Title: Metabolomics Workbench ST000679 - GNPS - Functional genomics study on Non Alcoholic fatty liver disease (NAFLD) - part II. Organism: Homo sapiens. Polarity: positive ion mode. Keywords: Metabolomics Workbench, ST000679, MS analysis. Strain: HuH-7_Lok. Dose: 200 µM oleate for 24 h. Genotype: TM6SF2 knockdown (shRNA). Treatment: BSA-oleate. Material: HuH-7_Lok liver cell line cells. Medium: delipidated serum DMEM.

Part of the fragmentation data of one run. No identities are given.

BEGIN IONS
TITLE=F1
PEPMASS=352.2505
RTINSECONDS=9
352.2484 98
335.2701 4
335.2323 5
335.2042 3
335.1544 4
317.2122 8
310.1541 3
292.1328 4
279.0973 13
269.1613 4
205.1047 2
197.1320 2
166.0882 2
155.0773 2
127.0860 3
74.0976 100
59.0621 8
END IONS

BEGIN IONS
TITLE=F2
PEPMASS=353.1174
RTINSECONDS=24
353.1131 100
335.1135 7
309.1249 41
278.8910 7
275.2248 7
271.0627 7
270.9600 8
270.8290 93
263.1266 8
254.8545 18
242.0733 6
217.0638 7
205.9397 8
202.9653 8
200.0688 8
195.9754 7
194.9916 6
189.0026 9
180.0020 7
177.0728 9
174.0568 26
166.9504 17
165.9650 7
160.0402 22
136.0768 5
128.0558 15
114.8918 60
112.8950 64
END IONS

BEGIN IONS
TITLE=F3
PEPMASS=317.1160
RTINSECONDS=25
317.1151 44
234.9170 22
218.9431 51
136.9398 100
END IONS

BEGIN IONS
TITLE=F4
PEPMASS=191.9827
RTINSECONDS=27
191.9834 100
175.1006 2
174.9964 2
174.1478 12
174.0128 3
156.1426 5
150.9742 2
146.0285 2
143.0733 1
135.0993 1
134.1159 1
98.0977 5
96.0784 1
59.0522 1
END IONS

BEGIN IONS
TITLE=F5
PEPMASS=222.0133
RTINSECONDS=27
222.0120 100
205.1479 5
204.1455 7
204.0985 7
187.1331 2
186.0651 5
181.0285 12
180.9788 50
164.0260 1
162.1299 1
162.0750 3
144.0703 10
140.0705 5
140.0020 18
139.9420 13
138.9421 14
138.0548 17
131.0727 8
126.0513 12
124.0262 1
120.9808 3
120.9691 4
102.9669 2
98.9752 32
97.0322 5
87.0440 6
84.0429 3
81.0373 1
END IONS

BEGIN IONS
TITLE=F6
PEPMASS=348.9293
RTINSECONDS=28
332.0157 24
289.0718 23
289.0286 23
286.9018 28
267.1252 32
267.0983 85
267.0704 16
266.9707 27
266.1163 16
251.0113 11
250.9598 21
230.0031 10
229.9805 66
222.0198 15
216.8401 10
207.0131 19
204.8984 9
195.9784 53
191.9767 32
188.9306 63
179.9976 31
168.9514 100
166.9453 43
151.9930 16
138.9383 27
136.9371 19
129.1015 26
98.9827 15
END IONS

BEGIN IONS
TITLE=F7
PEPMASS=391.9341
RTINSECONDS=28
391.9383 50
347.9670 12
334.2440 5
329.9627 8
310.1299 5
309.9792 35
309.8926 7
294.1271 2
294.0775 5
293.9615 21
280.1618 9
280.0981 9
279.1705 14
279.1571 20
279.0396 7
245.9552 39
245.0917 4
212.0148 8
208.0073 4
205.0865 26
195.9751 45
167.0395 7
165.9659 5
151.9572 10
150.0257 24
149.0221 100
136.9380 10
114.0904 4
END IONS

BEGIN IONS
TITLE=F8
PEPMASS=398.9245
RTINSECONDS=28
398.9230 15
338.9772 3
317.1134 100
317.0513 3
316.9271 13
301.1388 2
300.9490 17
234.9186 4
218.9442 11
136.9401 20
END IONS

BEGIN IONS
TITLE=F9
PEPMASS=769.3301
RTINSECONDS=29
751.4514 7
709.0563 5
665.1700 7
659.9421 3
628.5511 5
628.5298 28
553.2212 16
552.2081 32
552.1894 6
256.0957 100
197.0227 20
195.9780 5
END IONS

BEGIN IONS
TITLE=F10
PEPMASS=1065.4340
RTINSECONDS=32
1065.4308 85
1035.4540 12
1034.4686 12
1034.3665 18
1005.7536 12
1003.8292 77
1003.7359 12
1003.7046 12
1003.6912 30
981.7521 18
941.8276 11
923.7487 11
552.2325 34
552.2026 100
552.1785 43
END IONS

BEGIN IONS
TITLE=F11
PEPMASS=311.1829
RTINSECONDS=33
294.2086 47
266.1913 8
255.1185 28
253.1744 4
251.1561 8
251.1315 56
237.1066 100
228.1655 15
228.0294 23
227.1358 11
221.1270 26
220.1401 15
209.1197 43
209.1082 7
205.0879 25
198.1221 18
184.1089 17
181.0803 7
168.1080 7
164.0193 13
153.0586 5
153.0490 6
147.1270 6
147.0808 15
139.1124 6
127.0861 17
102.0621 5
101.0561 4
END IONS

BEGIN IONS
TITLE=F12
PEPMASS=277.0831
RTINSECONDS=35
260.1872 12
260.1314 20
236.0315 19
235.1700 46
231.0877 23
224.1756 15
221.1205 75
217.1162 33
217.0768 11
217.0496 97
216.9945 11
213.1256 12
203.0934 28
203.0642 14
194.9124 17
194.0401 31
162.0208 13
158.0091 47
157.0183 100
156.9274 12
149.0238 15
135.0105 12
133.1030 12
131.0838 26
115.0430 11
98.9745 50
84.0848 16
59.0650 18
END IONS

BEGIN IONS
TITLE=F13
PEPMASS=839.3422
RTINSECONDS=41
839.3472 17
654.5526 3
453.1625 100
437.1931 4
425.1317 17
END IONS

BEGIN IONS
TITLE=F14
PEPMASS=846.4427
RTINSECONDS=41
846.4436 29
432.2383 54
415.2115 100
281.1379 7
135.0804 3
119.0856 10
END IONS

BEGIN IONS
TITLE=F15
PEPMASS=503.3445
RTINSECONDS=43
501.7035 5
416.2176 4
415.2100 7
119.0854 4
89.1092 100
88.1133 55
72.0825 48
END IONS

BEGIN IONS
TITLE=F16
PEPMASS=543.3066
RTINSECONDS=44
543.3062 100
482.9289 4
481.0124 3
437.1971 25
129.1390 5
129.1024 91
128.0835 2
119.0861 3
111.0884 4
87.0568 12
END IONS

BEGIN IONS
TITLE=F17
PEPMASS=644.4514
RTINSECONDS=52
642.4279 2
627.4700 6
459.2812 21
438.1946 2
437.1912 6
415.2531 3
365.1401 3
230.2473 100
212.2481 2
133.0870 4
END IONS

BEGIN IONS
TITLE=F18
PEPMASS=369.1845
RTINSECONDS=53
369.1842 97
313.1196 100
301.1462 4
266.9772 3
257.0590 11
227.0491 4
175.0141 7
83.0513 12
END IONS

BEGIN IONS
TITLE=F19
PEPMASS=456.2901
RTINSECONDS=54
456.2867 100
439.3235 1
414.9463 1
395.9952 1
393.9139 1
358.9530 2
344.9423 1
295.1893 1
88.1129 40
59.0630 1
END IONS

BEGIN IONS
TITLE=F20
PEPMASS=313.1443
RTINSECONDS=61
313.1441 51
296.2321 7
296.1968 3
296.1821 2
278.2222 9
271.9482 5
271.1674 2
239.1236 2
239.0671 7
212.0882 2
205.0844 31
199.1364 2
197.0843 2
149.0225 100
121.0261 4
91.0548 75
65.0387 4
59.0621 4
END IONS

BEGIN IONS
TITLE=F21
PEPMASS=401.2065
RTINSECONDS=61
401.2126 100
383.3213 12
348.2923 8
345.1320 5
342.1049 5
341.1079 46
340.9964 20
300.1540 10
296.9738 14
280.9507 9
89.1245 8
88.1136 19
59.0619 33
END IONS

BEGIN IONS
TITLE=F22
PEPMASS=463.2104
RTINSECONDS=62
430.0770 15
422.1706 89
365.1292 28
342.0240 27
342.0031 53
341.0459 53
341.0211 40
337.1771 40
301.1439 100
262.9770 23
207.0307 41
148.0639 9
59.0619 81
END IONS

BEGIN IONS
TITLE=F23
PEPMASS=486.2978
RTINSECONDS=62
486.2964 100
425.9831 5
372.9691 5
208.1166 5
102.1372 3
88.1111 29
59.0615 3
END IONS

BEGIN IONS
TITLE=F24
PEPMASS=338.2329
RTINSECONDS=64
321.2695 29
321.2507 9
321.1904 4
321.1749 4
321.0661 6
303.2013 3
296.9632 9
296.1953 4
280.1636 4
279.1576 7
277.9691 3
255.1341 7
237.1184 5
233.9861 4
205.0850 6
197.0904 3
196.9438 3
195.1217 3
171.0385 5
159.1216 4
149.0256 6
126.1030 4
89.0623 5
88.1102 4
84.0834 4
60.0815 25
60.0663 15
59.0627 100
END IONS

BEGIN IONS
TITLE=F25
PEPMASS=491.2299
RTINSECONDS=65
491.2342 100
474.2993 12
456.2510 2
431.1740 9
430.9088 7
408.2262 4
387.9200 6
371.2255 4
371.1608 5
370.9753 8
370.9441 6
369.0220 6
368.9541 7
213.1362 5
59.0684 5
59.0619 7
END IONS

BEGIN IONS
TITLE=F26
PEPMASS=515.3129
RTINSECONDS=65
515.3101 100
499.7308 3
455.2220 4
454.9781 2
454.9450 2
452.9197 3
411.1843 5
392.9693 4
301.1673 3
301.1441 4
248.1338 1
247.1438 2
237.1152 2
161.0897 1
119.0869 3
101.1111 1
101.0692 2
59.0703 4
59.0629 10
END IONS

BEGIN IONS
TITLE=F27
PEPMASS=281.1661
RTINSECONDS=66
281.1649 31
263.2376 3
207.0927 18
206.0904 7
205.0854 4
197.1289 3
151.0279 100
150.0252 91
149.0226 52
123.0291 2
122.0309 4
121.0288 3
END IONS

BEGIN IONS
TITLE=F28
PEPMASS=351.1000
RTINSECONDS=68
351.0995 100
316.2031 3
316.1592 1
314.9344 3
310.1250 4
268.1702 3
238.1493 2
224.1400 8
208.0797 2
197.1178 2
179.0704 2
155.0791 2
119.0836 3
73.0785 1
59.0618 2
END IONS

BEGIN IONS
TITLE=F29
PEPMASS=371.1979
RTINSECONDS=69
371.1979 100
353.2721 2
289.1511 2
284.1639 5
271.9474 2
268.9760 16
259.1772 8
228.1437 10
185.1365 3
147.0671 10
129.0506 8
119.0875 2
111.0450 6
88.1114 2
59.0627 70
END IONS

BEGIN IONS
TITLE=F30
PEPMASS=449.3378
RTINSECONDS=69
449.3350 100
366.2137 15
298.9493 7
171.1037 10
88.1114 9
59.0623 58
END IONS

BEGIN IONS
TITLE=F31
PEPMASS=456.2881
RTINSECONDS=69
421.3531 59
415.2924 15
415.2636 44
414.9516 59
397.2006 14
344.9376 54
263.1310 35
256.9677 12
156.1407 18
102.1253 22
88.1117 100
59.0643 94
END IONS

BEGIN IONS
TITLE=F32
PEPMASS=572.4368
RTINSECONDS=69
572.4421 100
555.4441 9
555.4106 35
415.2521 5
133.0924 2
85.1016 1
END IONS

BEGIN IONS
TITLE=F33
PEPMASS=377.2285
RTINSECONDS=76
377.2284 64
317.0282 7
316.9935 3
315.0210 2
272.9069 3
261.0437 12
256.9622 100
217.0474 10
214.9438 3
212.1079 2
184.0922 2
184.0719 27
113.0288 3
86.0908 3
59.0628 4
END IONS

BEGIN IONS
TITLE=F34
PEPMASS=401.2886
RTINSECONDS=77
384.2879 100
384.2682 31
383.3437 19
383.2874 9
365.3251 22
348.2736 9
341.0953 30
338.8972 18
331.2692 12
327.1219 9
296.9583 31
272.1565 66
271.1600 44
271.1473 36
234.2039 5
214.9479 14
210.1319 7
210.1126 5
133.0843 4
121.0647 15
102.1289 12
101.0404 5
89.1179 13
89.0624 11
88.1144 15
59.0701 6
59.0628 25
57.0703 7
END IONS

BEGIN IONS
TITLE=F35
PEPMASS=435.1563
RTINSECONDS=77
435.1603 100
418.2503 4
416.9120 7
399.3443 2
377.1304 9
375.1759 7
374.9613 5
374.9420 5
374.9260 16
352.1616 5
314.9107 5
84.0806 2
59.0625 8
END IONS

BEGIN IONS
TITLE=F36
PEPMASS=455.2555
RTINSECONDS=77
455.2574 100
438.3808 2
437.2762 5
419.1167 2
414.2777 4
414.2620 5
350.9575 1
336.9630 4
306.9381 3
305.0001 3
295.1315 3
274.9513 1
177.1432 3
128.9495 1
121.0804 2
88.1107 1
59.0633 26
END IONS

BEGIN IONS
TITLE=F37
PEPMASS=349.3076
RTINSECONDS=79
349.3086 100
332.2938 13
332.1690 4
331.9555 11
314.2920 10
314.2740 8
296.9128 8
291.1503 4
286.9366 18
286.9039 3
266.1321 2
265.1699 6
206.1227 5
201.9825 3
149.0204 12
144.9255 1
137.0620 3
137.0546 4
136.0628 4
128.9549 5
109.1041 1
71.0808 2
71.0594 9
59.0707 7
59.0631 40
END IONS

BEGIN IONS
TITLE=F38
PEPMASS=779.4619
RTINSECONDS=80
779.4674 100
776.9965 1
735.4835 4
701.4877 10
692.4449 3
676.3967 1
552.4200 1
184.0740 10
END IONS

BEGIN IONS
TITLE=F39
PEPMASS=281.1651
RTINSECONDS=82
281.1653 32
207.0907 19
206.0881 8
205.0843 4
151.0281 100
150.0261 78
149.0228 56
123.0341 2
122.0310 3
121.0286 3
END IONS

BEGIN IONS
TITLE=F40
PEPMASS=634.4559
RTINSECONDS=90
634.4498 100
617.4722 1
617.4224 18
573.4225 1
518.3620 1
493.3560 7
493.3306 1
491.2838 1
364.2341 1
335.2695 1
291.2265 4
273.2246 1
247.2101 2
221.1441 1
209.1216 1
184.0681 1
177.1082 1
165.0980 1
133.0837 2
89.0575 1
88.1117 1
END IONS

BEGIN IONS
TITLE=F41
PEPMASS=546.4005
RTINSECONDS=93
546.3984 100
529.3724 19
528.3658 1
466.4219 1
426.1622 2
426.1277 1
403.2357 5
359.2161 1
291.2318 4
247.2076 3
209.1203 1
184.0726 11
177.1135 1
165.0900 2
149.0948 1
133.0855 2
131.0704 1
89.0573 1
88.1120 1
86.0992 1
END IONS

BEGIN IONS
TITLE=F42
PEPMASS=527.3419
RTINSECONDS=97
527.3430 100
525.6423 1
510.3784 1
510.3115 1
510.2587 1
469.2311 1
406.2782 24
344.9121 1
301.1397 1
184.0717 1
126.0361 3
122.0712 22
81.0428 1
END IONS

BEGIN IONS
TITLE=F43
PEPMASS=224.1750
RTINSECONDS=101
224.1714 100
207.1688 22
207.1275 12
207.1214 7
182.1676 7
182.1323 16
182.1216 12
178.0581 5
167.9919 2
165.0595 7
150.0328 8
149.0219 6
141.1446 8
141.1013 13
140.1156 6
140.0790 14
140.0446 18
137.0336 2
123.0505 22
122.0729 10
122.0276 8
121.0663 6
93.0717 10
73.0636 9
END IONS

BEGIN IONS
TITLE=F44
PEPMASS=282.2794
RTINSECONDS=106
282.2762 100
265.1664 3
264.2679 9
264.2107 2
264.1677 2
252.2641 3
240.1621 3
240.1169 2
237.1697 2
223.1307 5
222.1514 2
222.0010 3
208.0962 7
207.0905 4
197.1504 4
183.1440 2
181.0932 2
180.9768 25
152.0307 26
151.0263 30
150.0260 15
149.0272 4
149.0200 6
139.0149 2
127.0956 2
85.0813 3
83.0869 2
81.0738 3
END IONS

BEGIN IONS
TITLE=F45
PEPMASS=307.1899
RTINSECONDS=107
289.2724 3
289.2448 4
271.0811 5
265.1648 5
265.1406 4
247.0391 11
247.0014 2
224.1365 6
224.0836 2
204.1406 5
195.0617 12
177.0544 17
163.0374 3
149.0223 100
81.0701 2
59.0622 5
END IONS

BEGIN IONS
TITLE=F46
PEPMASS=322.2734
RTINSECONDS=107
322.2701 100
305.2688 7
305.2540 5
305.1985 1
287.1458 4
262.9814 18
239.1544 6
239.1351 5
221.1407 1
220.9802 3
201.9705 3
160.9935 1
151.0905 2
121.0810 2
84.0838 6
70.0682 2
55.0577 1
END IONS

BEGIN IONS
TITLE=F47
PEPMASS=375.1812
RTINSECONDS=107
334.2365 33
293.1844 100
293.1737 51
256.9639 67
97.0777 88
59.0612 7
END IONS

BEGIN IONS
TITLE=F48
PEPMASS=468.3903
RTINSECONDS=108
468.3864 100
451.3619 25
301.2796 1
283.1745 46
239.1425 1
221.1374 2
195.1209 2
177.1109 4
133.0852 9
89.0589 6
85.1020 1
END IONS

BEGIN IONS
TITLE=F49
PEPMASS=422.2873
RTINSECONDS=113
405.3719 19
405.3401 15
405.2634 78
404.2875 18
404.2552 12
387.3437 14
387.3062 9
380.2307 23
364.1917 11
363.1917 8
363.1540 8
362.1689 19
362.1327 8
339.1774 22
327.0422 11
315.0129 23
280.1591 10
261.1346 19
232.0172 9
229.9215 9
149.0239 64
144.1024 8
127.1107 100
113.0976 9
109.1024 19
71.0837 9
59.0618 8
57.0680 10
END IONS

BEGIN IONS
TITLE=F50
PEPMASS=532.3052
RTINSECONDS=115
530.6522 3
515.3737 4
497.3756 3
473.2662 62
472.2179 3
391.2853 100
332.2953 5
327.2885 15
271.2390 7
225.1092 3
205.1905 3
146.9811 7
122.0716 3
121.0989 2
104.1060 4
103.0369 4
57.0386 2
END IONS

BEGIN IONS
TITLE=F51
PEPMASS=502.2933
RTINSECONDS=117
502.2953 100
485.3465 23
459.2461 38
446.2609 1
442.2361 1
442.2166 2
442.1038 2
441.2421 10
405.3722 1
405.3561 1
361.9617 1
359.2226 3
359.1950 4
339.2880 6
335.2477 1
291.2283 3
271.1488 1
247.2101 1
194.9974 1
165.0882 1
133.0856 2
120.9655 1
88.1128 2
END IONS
